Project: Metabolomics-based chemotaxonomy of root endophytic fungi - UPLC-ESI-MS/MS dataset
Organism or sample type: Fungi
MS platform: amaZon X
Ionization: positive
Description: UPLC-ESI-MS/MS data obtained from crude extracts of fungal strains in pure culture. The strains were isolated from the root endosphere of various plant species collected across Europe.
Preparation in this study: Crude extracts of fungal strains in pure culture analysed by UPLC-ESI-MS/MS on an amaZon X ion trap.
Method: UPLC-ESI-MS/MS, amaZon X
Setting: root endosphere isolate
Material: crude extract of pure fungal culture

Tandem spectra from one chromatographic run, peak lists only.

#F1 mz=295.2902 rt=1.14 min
Main peaks (>20%) | 277.202,276.997,275.991,239.101,278.161,223.143,222.962,121.084,279.170,143.022,205.084,199.084,266.928,263.897,109.084,168.991,267.143
Other peaks (<20%) | 285.304,209.115,247.025,215.084,173.178,266.023,221.053,272.709,237.183,252.053,219.990,159.928,247.959,177.959,253.241

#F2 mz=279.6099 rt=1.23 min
Main peaks (>20%) | 180.023
Other peaks (<20%) | 182.018,219.030,150.053,236.190,181.071,152.996,245.111,164.053,189.992,248.100,166.928,234.976,231.053,136.053,234.758,168.203,214.213,262.997,169.025,261.067,156.116,165.116,262.773,215.021,145.991,261.241,259.955,244.152,236.881,225.147,158.052,233.017,264.209,184.007,201.047

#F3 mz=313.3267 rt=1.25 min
Main peaks (>20%) | 267.213,227.198,294.983,154.022,277.191,270.968,228.109,197.043,257.249,187.206,285.060,136.050,268.166,239.090,238.898,217.084,295.117,225.105,253.309,206.028,189.116,301.053,293.101,270.005,252.017
Other peaks (<20%) | 203.112,151.036,219.178,269.303,201.147,311.053,236.089,115.050,198.177,126.147,271.739

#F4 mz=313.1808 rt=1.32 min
Main peaks (>20%) | 267.131,297.104,295.122,253.087,294.242,309.056,257.293,123.165,227.029,125.147,269.149,149.121,199.176,302.022,187.135,189.146,119.116,227.258,277.209,291.222,153.049,239.197,210.053,296.093,172.147,265.771,201.061,293.987
Other peaks (<20%) | 150.994,240.147,221.991,163.144,284.897,264.084,272.272

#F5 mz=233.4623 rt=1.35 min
Main peaks (>20%) | 213.960,191.982,175.084,217.022,215.053,157.178,161.053,214.849,171.050,217.991,187.907,189.898,150.928,191.022,123.053,208.991,173.021,204.958,149.116
Other peaks (<20%) | 205.187,159.112,155.052,216.052,209.958,179.084,135.958,153.958,219.048,221.011,206.094

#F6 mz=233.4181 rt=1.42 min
Main peaks (>20%) | 214.084,173.055,218.002,153.000,174.085,192.124,216.084,179.053,215.107,203.959,217.055,163.178,135.022,160.991,118.991,202.991,224.117,178.147
Other peaks (<20%) | 150.116,206.036,139.023,125.022,206.991,159.146,162.113,216.829,130.985,151.073

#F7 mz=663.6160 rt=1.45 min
Main peaks (>20%) | 607.310,551.253,552.257,608.260
Other peaks (<20%) | 495.269,606.525,334.155,332.083,645.966,609.316,551.633,655.948,465.916,650.215,616.939,308.018,623.173,641.740,660.450,544.783,616.406,602.114,644.955,598.842,550.336,572.334,470.866,553.265,605.983,512.803,647.461,648.281,615.628,628.869,608.505,523.997

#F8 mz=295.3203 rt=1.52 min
Main peaks (>20%) | 277.182,239.087,253.171,263.188,276.184,276.927,211.195,275.741,173.084,279.121,278.156,270.705,248.022,110.022,265.834,226.273,169.197,236.019,235.053,272.903,239.203,279.290,167.116,245.022,223.147,251.990,259.241,246.115,221.991
Other peaks (<20%) | 274.967,250.991,108.082,271.866,246.990,254.897

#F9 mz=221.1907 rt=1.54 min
Main peaks (>20%) | 163.124,201.961,111.108,161.053,192.087,179.973,122.034,196.778,133.144,175.084,117.116
Other peaks (<20%) | 175.896,204.243,139.085,203.897,173.115,157.864,191.896,177.021,165.074

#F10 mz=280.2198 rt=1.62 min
Main peaks (>20%) | 180.043
Other peaks (<20%) | 181.981,261.051,245.162,263.195,153.094,235.098,252.088,203.121,263.970,181.051,251.097,137.063,211.053,248.014,150.052,276.834,192.116,154.023,195.072,225.172,219.005,235.930,193.116,163.023,167.094,252.901,179.096,239.847,147.053,149.034,261.206,150.834,121.075,221.026,262.142

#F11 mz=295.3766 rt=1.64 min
Main peaks (>20%) | 277.228,239.147,174.866,259.028,279.198,136.991,211.041,253.165,248.024,184.032,237.068,171.084,254.897,197.084,270.789,151.977,265.963,250.772,275.928,277.897,271.933,237.897,273.995,267.182,212.021,131.896
Other peaks (<20%) | 105.022,268.897,222.979,225.085,266.969,250.968,127.146,273.084,249.991,215.991

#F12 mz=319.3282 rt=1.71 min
Main peaks (>20%) | 301.038,211.086
Other peaks (<20%) | 283.092,265.042,302.080,190.034,290.139,209.205,274.158,211.936,284.137,266.104,247.026,237.835,230.988,302.238,147.053,292.053,296.866,153.955,297.230,235.175,161.959,277.897,204.928,295.919,280.053,261.991,137.115,212.120,205.123,194.865
